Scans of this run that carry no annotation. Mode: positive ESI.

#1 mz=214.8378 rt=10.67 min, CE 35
128.0923 46
157.9792 170
170.0479 39
171.0158 35
173.1260 51
187.0064 41
196.1808 83
197.0330 999
198.0245 617
205.2640 31

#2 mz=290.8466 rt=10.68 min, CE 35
122.9251 23
206.8335 999
244.8608 27

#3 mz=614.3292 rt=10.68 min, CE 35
458.8752 227
468.7978 88
474.9752 99
476.7504 944
478.9213 68
494.8808 120
512.7938 50
514.0179 159
514.8102 351
527.5991 74
528.8195 424
529.7630 491
530.7669 999
546.6015 590
567.9119 245
568.8423 83
570.7637 49
572.1193 108
579.7782 52
586.0191 50
591.2062 106
595.8660 72

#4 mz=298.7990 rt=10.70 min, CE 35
176.8504 78
198.8665 50
214.7941 999

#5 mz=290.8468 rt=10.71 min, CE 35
122.8998 23
206.8372 999

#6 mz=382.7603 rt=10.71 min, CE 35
214.8461 55
298.8343 999
336.8380 124

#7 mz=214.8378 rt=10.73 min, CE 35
88.9115 51
124.1547 68
133.1363 40
156.9512 80
158.0317 127
172.9129 98
178.8962 40
195.9835 49
197.0733 999
198.0661 323
199.1929 71

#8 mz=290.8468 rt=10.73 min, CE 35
122.9044 22
206.8187 999

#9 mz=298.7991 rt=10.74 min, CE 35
176.9185 24
214.8084 999

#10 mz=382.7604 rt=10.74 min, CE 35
214.8233 48
298.8182 999
336.8354 66

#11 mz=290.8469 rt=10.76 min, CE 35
206.8669 999

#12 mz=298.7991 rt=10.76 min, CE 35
214.8018 999

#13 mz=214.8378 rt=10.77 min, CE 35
87.8853 156
126.1606 208
158.1178 169
179.2218 207
187.0098 999
195.2265 238
197.1966 580
198.0180 867

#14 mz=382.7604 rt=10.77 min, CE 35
214.8890 37
298.7808 999
336.8851 39

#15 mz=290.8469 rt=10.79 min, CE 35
122.9576 24
206.8177 999

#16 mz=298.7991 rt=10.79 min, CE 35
214.7916 999

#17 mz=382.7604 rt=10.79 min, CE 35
214.8138 29
298.7943 999
336.8760 23

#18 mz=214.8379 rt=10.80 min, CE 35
113.1413 359
149.9865 152
157.9236 400
158.9514 124
197.1281 999
198.1208 68

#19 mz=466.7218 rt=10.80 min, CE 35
382.7585 999

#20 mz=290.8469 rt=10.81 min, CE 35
206.8245 999

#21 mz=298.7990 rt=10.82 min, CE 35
214.7911 999

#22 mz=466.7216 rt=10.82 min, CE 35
382.7614 999

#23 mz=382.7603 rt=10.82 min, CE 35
214.8122 31
298.7933 999

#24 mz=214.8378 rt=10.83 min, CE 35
85.1103 999
128.8995 369
158.1103 274

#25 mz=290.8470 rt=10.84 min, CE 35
122.9382 27
206.8170 999

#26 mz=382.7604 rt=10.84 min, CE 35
298.8169 999

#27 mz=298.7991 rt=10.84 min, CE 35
214.8328 999

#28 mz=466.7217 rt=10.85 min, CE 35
382.7691 999

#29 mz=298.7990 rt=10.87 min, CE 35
214.7863 999

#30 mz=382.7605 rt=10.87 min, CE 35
214.9186 22
298.7893 999

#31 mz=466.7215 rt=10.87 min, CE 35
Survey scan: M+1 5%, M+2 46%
382.7949 999

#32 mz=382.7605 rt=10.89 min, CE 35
298.7802 999

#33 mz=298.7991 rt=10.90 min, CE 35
214.8144 999

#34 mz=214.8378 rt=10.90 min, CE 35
158.0825 883
173.2204 999

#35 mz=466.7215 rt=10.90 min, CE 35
382.7582 999

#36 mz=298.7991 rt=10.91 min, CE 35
214.8022 999

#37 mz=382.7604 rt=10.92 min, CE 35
298.8671 999

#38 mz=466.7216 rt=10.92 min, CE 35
382.7449 999

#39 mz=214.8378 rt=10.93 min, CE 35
198.2969 999

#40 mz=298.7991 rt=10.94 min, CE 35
214.8232 999

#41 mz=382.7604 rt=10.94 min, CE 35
298.8099 999

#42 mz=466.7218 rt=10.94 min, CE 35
382.8064 999

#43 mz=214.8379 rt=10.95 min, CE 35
124.9456 829
158.0990 999
187.2888 734

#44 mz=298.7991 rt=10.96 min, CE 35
214.8128 999

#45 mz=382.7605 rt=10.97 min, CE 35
298.7886 999

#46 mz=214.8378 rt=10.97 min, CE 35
116.0559 409
140.8651 999
173.1109 666

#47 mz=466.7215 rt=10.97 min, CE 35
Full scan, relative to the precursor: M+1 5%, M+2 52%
382.7472 999

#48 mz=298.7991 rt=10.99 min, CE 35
214.8237 999

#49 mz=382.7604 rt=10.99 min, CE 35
298.8045 999

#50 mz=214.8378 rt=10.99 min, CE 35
96.8134 708
128.0510 999
128.6743 592
157.6338 433

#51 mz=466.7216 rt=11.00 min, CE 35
382.8074 999

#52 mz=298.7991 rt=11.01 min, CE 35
214.8126 999

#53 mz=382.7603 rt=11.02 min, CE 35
298.8174 999

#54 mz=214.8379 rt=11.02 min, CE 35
126.9466 134
187.0480 162
197.2023 69
214.8410 999

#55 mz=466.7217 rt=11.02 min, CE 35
382.7438 999

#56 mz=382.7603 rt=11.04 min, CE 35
298.8841 999

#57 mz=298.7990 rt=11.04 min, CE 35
214.7991 999

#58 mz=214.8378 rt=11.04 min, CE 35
173.0455 251
197.1698 999

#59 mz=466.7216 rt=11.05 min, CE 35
382.7353 999

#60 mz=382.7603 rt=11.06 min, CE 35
298.9069 999

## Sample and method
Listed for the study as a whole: Petroselinum crispum, blank sample
Acquired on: LTQ-FT (Thermo Fisher Scientific)
This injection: cultivar: Paramount; treatment: cultivation shelf grown, 34S labeled; organism: Petroselinum crispum
Data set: LC-MS analysis of parsley
